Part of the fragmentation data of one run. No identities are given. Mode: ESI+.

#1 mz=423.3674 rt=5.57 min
- >30%: 320.2928 321.2964
- 5-30%: 361.2401 404.6573 126.9721 219.1463 115.9792 246.1294 402.2932 213.9243 321.0800 170.0627 252.9412 322.2977 363.2683 105.0700 243.1008 362.2421 382.1004 211.9287
- <5%: 343.1275

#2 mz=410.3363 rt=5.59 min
- >30%: 351.2515
- 5-30%: 352.2568 231.2122 353.2568 249.2285 161.1296 230.1472 263.1865 151.1466 330.1636 344.1151 348.1654 359.2515 395.3688 144.1020

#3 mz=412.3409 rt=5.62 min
- >30%: 410.3259
- 5-30%: 351.2518 352.2560

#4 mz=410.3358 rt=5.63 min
- >30%: 351.2518 352.2549
- 5-30%: 144.1044 193.1945 109.1012 249.2154 125.1306
- <5%: 215.1852 269.1121 335.0475 342.1152 376.2469 139.1113 149.1310 259.1413 329.2105 361.9054 204.9536 353.2508

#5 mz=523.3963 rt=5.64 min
- >30%: 520.3398 157.1236 521.3400 184.0722
- 5-30%: 158.1269 233.1740 175.1327 104.1072 215.1612 115.0718 117.0893 503.3201 133.1034 185.0799 216.1707 185.1243 263.1703 118.0935 135.1004 176.1415 129.0121 268.2062 356.6785 415.7628 502.3341 520.2838 108.0871 189.0893

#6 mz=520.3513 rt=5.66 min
- >30%: 157.1213 215.1641 117.0915
- 5-30%: 115.0738 233.1730 175.1327 99.0804 273.2028 184.0731 251.1833 104.1068 502.3156 124.9978 173.1201 109.1167 105.1144 214.2034 517.3219 227.1288 216.1720 321.1779 350.0668 487.2840 408.1160 450.8753 507.5067 517.3846 158.1211

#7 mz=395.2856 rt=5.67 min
- >30%: 339.2534
- 5-30%: 237.2234 255.2291 353.9240 181.1611 249.0951 149.0954 346.9420 270.1731 393.2722 390.7922 129.0775 363.2398

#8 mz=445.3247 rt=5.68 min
- >30%: 443.3456 411.2411 394.0374 166.9374 173.1515 358.1855 407.0001 139.1183 407.1685 311.1472 321.2080 138.0207 439.2780 105.0699 187.1503 387.2498 397.2445 159.9681 221.1196 229.8605 386.2307 442.2583 443.7019 425.2623 442.3546 409.2822

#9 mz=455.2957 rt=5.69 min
- >30%: 266.1087 313.2765 387.1729 355.2324 285.2792 121.0631 397.2366 409.7602 419.3375 396.2861 267.1146 277.0825 299.1934 314.2762 268.9066 277.1519
- 5-30%: 143.0002 303.2843 337.1366 413.2286 431.2603 448.1353 411.2348

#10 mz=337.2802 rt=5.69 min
- >30%: 295.1321 101.9469 122.0363 162.1000 292.8950 107.0848 265.2513 264.2259 270.2397 303.1924 321.2757

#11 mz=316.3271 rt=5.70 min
- >30%: 298.3099 149.0592
- 5-30%: 299.3121 268.2989 280.3003 254.2867 300.3198 105.0295 95.0848 311.2560 249.9618 109.0980 262.2260 150.0575 255.2101 261.2161
- <5%: 223.0662 251.9839 270.2482 193.1984 269.3007 314.2094

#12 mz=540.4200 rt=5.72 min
- >30%: 157.1221 215.1635
- 5-30%: 523.3826 233.1731 273.2078 524.3856 175.1322 117.0905 291.2156 99.0809 115.0763 216.1643 158.1246 331.2510 309.2274 498.4881
- <5%: 274.2100

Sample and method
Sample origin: Homo sapiens
Acquired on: maXis
This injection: material: skin swab
Dataset: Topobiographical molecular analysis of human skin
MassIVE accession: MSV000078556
